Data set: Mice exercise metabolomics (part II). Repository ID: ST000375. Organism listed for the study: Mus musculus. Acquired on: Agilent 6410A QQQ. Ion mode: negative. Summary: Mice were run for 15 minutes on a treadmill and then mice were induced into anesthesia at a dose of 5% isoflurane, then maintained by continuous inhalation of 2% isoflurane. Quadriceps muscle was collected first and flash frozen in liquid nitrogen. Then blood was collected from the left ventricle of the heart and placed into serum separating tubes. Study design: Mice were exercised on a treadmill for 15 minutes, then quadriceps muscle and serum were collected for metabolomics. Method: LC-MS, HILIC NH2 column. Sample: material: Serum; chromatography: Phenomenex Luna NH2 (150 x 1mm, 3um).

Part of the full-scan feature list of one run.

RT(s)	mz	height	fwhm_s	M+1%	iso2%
996	118.948	8.8e3	8	-	-
996	232.889	6.8e3	5	-	-
997	291.085	1.5e5	6	11	3
998	479.929	1.0e4	11	-	-
1001	313.054	5.1e4	86	27	18
1003	335.036	8.6e3	36	29	-
1005	351.011	2.0e4	32	-	-
1006	361.075	1.9e4	8	-	-
1006	346.055	1.3e4	7	-	-
1006	366.988	1.2e4	26	-	-
1011	254.987	7.7e3	5	-	-
1017	112.939	1.6e4	7	-	-
1031	174.948	7.2e3	23	-	-
1034	561.932	6.8e3	16	20	9
1036	577.906	1.0e4	16	13	14
1037	479.933	2.5e4	17	14	12
1037	463.960	1.6e4	17	18	5
1037	411.028	7.6e3	28	-	-
1038	291.083	2.8e5	17	11	2
1038	501.915	9.2e3	20	-	-
1038	517.888	7.3e3	20	13	-
1039	441.978	4.3e4	15	14	3
1039	226.989	7.2e3	21	-	-
1040	846.916	6.9e3	15	33	17
1041	689.007	7.5e4	14	22	6
1041	254.011	1.2e4	22	-	-
1041	1034.008	1.1e4	12	35	12
1042	344.004	4.2e5	21	11	2
1042	726.961	3.4e4	16	24	14
1042	1071.963	7.7e3	13	42	24
1043	710.987	2.0e4	16	30	8
1044	658.055	1.5e4	22	38	-
1044	764.916	8.0e3	17	23	22
1045	381.959	6.3e4	30	13	-
1045	365.985	4.3e4	32	-	-
1045	748.942	1.0e4	18	29	16
1045	696.009	8.8e3	23	39	39
1046	955.952	1.0e4	30	22	40
1048	439.919	7.1e3	37	15	-
1055	353.003	6.7e3	40	-	-
1075	170.835	6.8e3	34	-	-
1083	347.044	1.7e4	9	11	3
1087	170.836	7.3e3	24	-	-
1124	197.042	1.2e4	11	-	-
1124	294.996	1.0e4	10	14	8
1125	191.022	4.4e5	11	7	1
1125	111.011	2.9e4	11	8	2
1125	228.977	8.8e3	12	9	11
1125	213.002	6.6e3	12	-	-
1131	85.032	1.2e4	8	-	-
1132	129.021	4.5e4	8	6	-
1132	173.011	2.8e4	8	8	-
1170	426.024	1.1e4	8	18	-
1173	343.997	1.4e4	83	17	-
1182	980.016	4.2e4	127	24	-
1182	955.972	1.4e4	127	20	-
1197	247.043	6.8e3	96	-	-
1199	981.019	7.0e3	42	-	-
1216	232.926	1.2e4	78	-	-
1223	955.972	1.1e4	45	-	-
1231	980.016	3.1e4	45	-	-
1293	172.960	1.0e4	161	-	-
1354	232.927	1.1e4	106	-	-
1371	175.045	7.2e3	321	-	-
1371	154.949	7.1e3	82	-	-
1389	286.919	8.6e3	9	-	-
1389	175.050	6.7e3	9	-	-
1391	154.949	8.1e3	32	-	-
1402	172.960	1.5e4	112	-	-
1404	232.927	1.6e4	47	-	-
1405	175.046	8.1e3	34	15	9
1407	208.937	9.7e3	132	-	-
1407	286.914	8.7e3	76	-	-
1408	154.952	8.6e3	11	-	-
1413	172.959	1.6e4	7	-	-
1414	286.914	8.6e3	9	-	-
1426	208.939	9.7e3	9	-	-
1441	172.963	1.6e4	13	-	-
1446	232.927	1.7e4	37	-	-
1450	172.960	1.7e4	43	-	-
1450	208.936	9.9e3	31	-	-
1451	286.915	1.0e4	46	-	-
1452	154.949	9.3e3	40	-	-
1456	175.045	8.1e3	51	13	-
1464	175.049	7.7e3	6	17	-
1465	208.939	1.1e4	16	-	-
1471	175.046	8.3e3	18	-	-
1481	232.928	1.7e4	18	-	-
1483	172.961	1.8e4	18	-	-
1486	286.915	9.9e3	17	-	-
1494	286.918	9.9e3	13	-	-
1498	154.951	9.7e3	40	-	-
1499	208.941	1.1e4	6	-	-
1503	232.930	1.9e4	13	-	-
1503	172.964	1.7e4	9	-	-
1514	286.915	9.7e3	22	-	-
1514	154.950	9.6e3	21	11	-
1515	172.961	1.8e4	22	-	-
1519	208.938	1.2e4	22	-	-
1522	175.047	8.7e3	22	-	-
1535	232.932	1.8e4	11	-	-
1539	980.016	3.9e4	73	-	-
1539	955.972	1.5e4	73	21	32
1542	208.942	1.1e4	11	-	-
1546	154.949	9.6e3	11	-	-
1549	175.045	9.1e3	11	-	-
1553	232.927	1.8e4	14	-	-
1554	286.915	1.0e4	24	-	-
1558	232.930	1.8e4	14	-	-
1558	175.048	9.1e3	14	-	-
1560	286.917	1.0e4	14	-	-
1567	172.963	1.8e4	14	-	-
1569	208.943	1.2e4	13	-	-
1574	232.926	1.7e4	5	-	-
1574	175.045	9.3e3	5	-	-
1576	172.960	1.7e4	19	-	-
1579	286.914	9.9e3	19	-	-
1581	981.019	8.8e3	73	-	-
1582	208.938	1.2e4	55	-	-
1590	175.047	9.0e3	18	-	-
1596	154.953	8.6e3	8	-	-
1600	175.050	9.0e3	7	-	-
1633	175.048	1.4e4	5	-	-
1633	172.963	9.9e3	5	-	-
1638	175.054	1.2e4	8	-	-
1651	208.940	1.1e4	18	-	-
1655	172.963	1.0e4	36	-	-
1662	232.929	1.3e4	25	-	-
1664	175.048	1.4e4	36	-	-
1667	232.937	1.4e4	9	-	-
1667	208.947	1.2e4	9	-	-
1668	208.939	1.2e4	21	-	-
1671	232.931	1.4e4	13	-	-
1671	207.074	9.0e3	35	17	-
1673	175.055	1.3e4	9	-	-
1687	207.079	8.5e3	10	-	-
1688	232.929	1.4e4	47	-	-
1697	286.916	8.5e3	82	-	-
1699	208.939	1.2e4	34	-	-
1716	175.047	1.5e4	47	-	-
1718	208.941	1.2e4	8	-	-
1718	247.046	7.9e3	81	13	-
1718	172.965	7.5e3	12	-	-
1728	175.046	1.5e4	6	-	-
1733	286.916	7.6e3	58	-	-
1738	207.074	1.1e4	52	14	-
1749	232.928	1.2e4	107	-	-
1798	247.047	8.0e3	9	15	49
1805	175.047	1.6e4	106	-	-
1827	208.937	9.8e3	32	-	-
1834	247.045	9.1e3	117	-	-
1842	207.073	1.1e4	107	-	-
1850	980.016	4.5e4	222	24	-
1850	955.972	2.6e4	179	-	-
1855	175.053	1.6e4	4	-	-
1855	207.079	1.1e4	4	-	-
1855	247.052	8.3e3	4	-	-
1859	208.937	9.5e3	4	-	-
1861	247.044	8.4e3	4	19	49
1887	208.937	9.3e3	109	-	-
1891	207.072	1.1e4	77	-	-
1892	175.046	1.6e4	77	-	-
1896	232.927	8.3e3	54	-	-
1932	247.044	9.7e3	73	16	-
1933	208.940	8.1e3	9	-	-
1943	232.927	7.4e3	140	-	-
1965	247.043	1.0e4	41	15	-
1973	207.072	1.1e4	41	-	-
1976	208.939	8.3e3	15	-	-
1986	207.072	1.1e4	105	-	-
2017	208.937	8.0e3	89	-	-
2046	175.046	1.6e4	137	-	-
2052	247.044	1.1e4	104	17	-
2053	255.236	6.6e3	209	-	-
2072	980.016	4.2e4	219	22	6
2072	955.972	2.3e4	219	-	-
2076	175.050	1.4e4	6	-	-
2079	207.076	1.0e4	6	-	-
